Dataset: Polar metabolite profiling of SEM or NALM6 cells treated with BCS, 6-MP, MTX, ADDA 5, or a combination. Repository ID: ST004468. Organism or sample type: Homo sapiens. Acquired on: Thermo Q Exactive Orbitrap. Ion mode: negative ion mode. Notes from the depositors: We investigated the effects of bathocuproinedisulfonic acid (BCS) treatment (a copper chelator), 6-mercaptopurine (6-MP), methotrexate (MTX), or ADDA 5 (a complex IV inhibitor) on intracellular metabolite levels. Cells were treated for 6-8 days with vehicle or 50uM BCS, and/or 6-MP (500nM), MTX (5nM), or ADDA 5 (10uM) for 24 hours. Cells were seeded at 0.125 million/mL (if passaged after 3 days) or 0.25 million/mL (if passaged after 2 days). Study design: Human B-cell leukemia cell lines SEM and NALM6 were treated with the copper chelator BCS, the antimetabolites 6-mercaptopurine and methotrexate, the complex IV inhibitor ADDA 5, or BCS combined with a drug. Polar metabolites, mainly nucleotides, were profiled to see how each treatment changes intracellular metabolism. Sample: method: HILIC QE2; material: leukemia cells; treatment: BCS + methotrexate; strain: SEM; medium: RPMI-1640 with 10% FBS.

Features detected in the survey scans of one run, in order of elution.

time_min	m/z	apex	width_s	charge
11.13	437.006	1.8e5	12	-
11.13	371.539	1.4e5	4	-
11.14	367.486	7.1e5	10	2
11.14	304.982	4.7e5	49	-
11.14	282.020	4.6e5	11	-
11.15	415.037	1.7e6	19	1
11.15	392.904	1.5e6	14	-
11.15	307.048	1.1e6	19	-
11.15	264.473	8.5e5	15	2
11.15	78.959	8.0e5	19	-
11.15	157.013	5.2e5	46	-
11.15	350.042	4.3e5	37	-
11.15	71.014	4.2e5	9	-
11.15	587.980	3.2e5	11	-
11.15	98.025	3.1e5	7	-
11.15	281.464	2.8e5	11	-
11.15	306.052	2.5e5	19	-
11.15	394.901	2.3e5	9	-
11.15	138.039	2.2e5	12	-
11.15	260.860	1.8e5	7	-
11.15	346.056	1.7e5	31	-
11.15	93.035	1.6e5	486	-
11.15	403.999	1.5e5	4	-
11.15	81.778	1.4e5	9	-
11.17	422.999	3.8e5	23	-
11.17	378.037	3.0e5	31	-
11.17	530.959	2.0e5	12	-
11.17	437.019	1.3e6	40	-
11.17	279.053	1.0e6	32	-
11.17	423.053	6.6e5	19	1
11.17	303.036	3.8e5	16	1
11.17	364.072	3.0e5	22	-
11.17	331.494	2.1e5	11	-
11.17	535.971	1.7e5	12	-
11.17	757.967	1.6e5	13	-
11.17	738.984	1.5e5	12	-
11.17	558.912	1.5e5	6	-
11.17	536.959	1.4e5	4	-
11.17	506.027	1.4e5	12	-
11.19	422.796	2.0e5	13	-
11.19	311.062	1.8e5	15	-
11.20	135.074	1.0e6	7	-
11.20	352.041	2.3e5	27	-
11.20	213.079	2.2e5	13	-
11.20	281.051	2.2e5	17	-
11.20	582.076	2.2e5	23	-
11.22	402.995	8.0e5	14	-
11.22	363.068	1.7e6	25	-
11.22	307.067	2.4e5	15	-
11.22	458.040	2.3e5	14	1
11.22	509.946	1.4e5	8	-
11.22	261.062	1.4e5	6	-
11.25	104.036	2.9e5	12	-
11.25	334.041	2.3e5	11	-
11.25	308.979	2.2e5	10	-
11.25	380.064	2.1e5	12	1
11.25	135.057	1.9e5	31	-
11.25	168.014	1.7e5	15	-
11.25	546.969	1.6e5	3	-
11.25	527.066	1.6e5	16	-
11.27	351.038	1.3e6	42	-
11.27	379.033	1.4e6	25	-
11.27	266.052	2.5e5	15	-
11.27	135.021	2.3e5	7	-
11.27	135.015	2.3e5	7	-
11.27	176.021	2.1e5	12	-
11.30	261.073	2.1e5	14	-
11.30	136.042	1.6e5	447	-
11.32	319.044	5.5e5	18	-
11.32	362.084	3.6e5	22	-
11.32	368.008	9.3e5	12	1
11.32	362.051	2.3e5	12	1
11.35	128.000	1.8e6	15	-
11.35	335.073	1.1e6	13	1
11.35	291.083	8.6e5	31	-
11.35	135.073	5.8e5	9	-
11.35	363.038	4.1e5	20	1
11.35	317.015	3.9e5	10	-
11.35	704.004	2.2e5	9	-
11.35	157.027	2.1e5	15	-
11.35	333.057	2.1e5	13	-
11.36	309.047	2.9e5	16	1
11.37	88.040	7.7e5	13	-
11.37	158.011	6.4e5	15	-
11.37	114.021	4.2e5	15	-
11.37	267.036	2.0e5	14	-
11.37	197.019	1.8e5	9	-
11.37	259.022	1.6e5	12	-
11.39	241.012	7.9e5	11	-
11.39	357.970	7.5e5	15	1
11.39	228.997	7.4e5	44	-
11.39	372.004	3.0e5	13	-
11.39	338.966	1.4e5	6	-
11.39	176.034	1.4e5	9	-
11.39	171.008	1.4e5	33	-
11.41	459.001	2.8e5	32	-
11.41	417.059	1.8e5	7	1
11.42	201.053	1.4e6	13	-
11.42	254.991	1.3e5	7	-
11.44	261.948	1.1e6	16	1
11.44	135.026	7.5e5	9	-
11.44	170.011	1.4e5	58	-
11.47	144.032	1.8e5	43	-
11.47	468.066	1.4e5	10	-
11.49	341.073	1.0e6	13	1
11.49	154.016	2.6e5	10	-
11.49	185.113	1.9e5	443	-
11.49	360.077	1.5e5	14	1
11.49	332.044	1.4e5	20	-
11.52	421.043	1.1e6	25	-
11.52	303.084	8.5e5	12	1
11.52	285.073	6.5e5	12	-
11.52	135.026	5.6e5	9	-
11.52	134.990	3.9e5	19	-
11.52	451.073	3.4e5	19	1
11.52	154.976	2.3e5	12	-
11.52	214.017	2.2e5	33	-
11.52	351.057	1.7e5	23	-
11.54	359.074	8.2e5	17	-
11.54	237.026	5.0e5	12	-
11.54	184.987	3.7e5	19	-
11.54	362.996	1.4e5	13	-
11.57	206.031	9.3e5	15	1
11.57	368.977	1.6e5	13	-
11.57	357.047	1.4e5	13	-
11.59	404.028	1.9e6	21	-
11.59	334.010	1.3e6	12	-
11.59	263.022	5.9e5	10	-
11.59	334.022	4.1e5	12	-
11.59	423.039	3.7e5	13	-
11.59	360.058	3.0e5	22	1
11.59	402.011	2.9e5	14	1
11.59	365.018	2.3e5	10	1
11.59	146.019	2.2e5	36	-
11.59	316.012	1.8e5	10	-
11.59	297.047	1.5e5	21	-
11.59	262.025	1.5e5	12	-
11.61	246.991	1.8e5	9	-
11.62	96.960	8.1e5	25	-
11.62	149.010	8.1e5	13	-
11.62	188.021	7.6e5	40	-
11.62	403.032	5.1e5	21	-
11.62	488.051	4.7e5	16	1
11.62	235.046	4.5e5	13	-
11.62	350.054	1.6e5	24	-
11.62	403.044	1.5e5	15	-
11.62	339.057	1.4e5	31	-
11.64	135.026	4.9e5	9	-
11.64	405.031	2.5e5	22	-
11.64	254.979	2.3e5	13	-
11.64	261.966	1.4e5	19	-
11.67	263.052	2.3e5	10	-
11.69	293.050	2.2e5	25	-
11.69	335.043	2.4e5	21	-
11.69	450.089	2.1e5	15	-
11.69	333.047	2.0e5	19	-
11.72	99.009	4.9e5	10	-
11.72	395.028	1.9e5	13	-
11.72	179.021	1.9e5	15	-
11.72	265.056	1.7e5	13	-
11.72	344.074	1.4e5	9	-
11.74	337.022	4.2e5	9	-
11.74	424.042	2.0e6	10	-
11.74	96.960	9.6e5	7	-
11.74	100.988	9.4e5	4	-
11.74	135.027	2.4e5	10	-
11.74	517.997	2.1e5	24	-
11.74	343.031	2.0e5	12	-
11.74	336.026	1.4e5	7	-
11.74	155.019	1.4e5	13	-
11.77	439.035	3.8e5	9	1
11.77	440.998	3.7e5	12	1
11.77	367.051	2.4e5	15	-
11.77	285.025	2.4e5	15	-
11.77	405.048	2.2e5	13	-
11.77	393.049	1.4e5	21	-
11.79	353.054	2.0e5	12	-
11.79	409.099	8.9e5	22	1
11.79	406.044	7.8e5	15	1
11.79	409.043	5.0e5	36	1
11.79	348.058	3.8e5	17	-
11.79	168.982	3.4e5	9	-
11.79	381.049	2.3e5	16	-
11.79	312.008	1.9e5	24	-
11.79	193.036	1.9e5	13	-
11.79	397.062	1.8e5	24	1
11.79	256.237	1.8e5	80	-
11.79	546.987	1.6e5	19	-
11.79	134.049	1.6e5	22	-
11.81	424.055	1.3e6	18	1
11.81	381.079	4.9e5	16	1
11.82	87.009	2.0e6	19	1
11.82	267.036	1.0e6	12	-
11.82	443.014	8.8e5	12	1
11.82	441.050	7.9e5	12	1
11.82	578.960	7.8e5	22	-
11.82	313.004	6.6e5	36	1
11.82	99.009	4.8e5	185	-
11.82	423.058	3.8e5	17	-
11.82	365.036	3.4e5	15	-
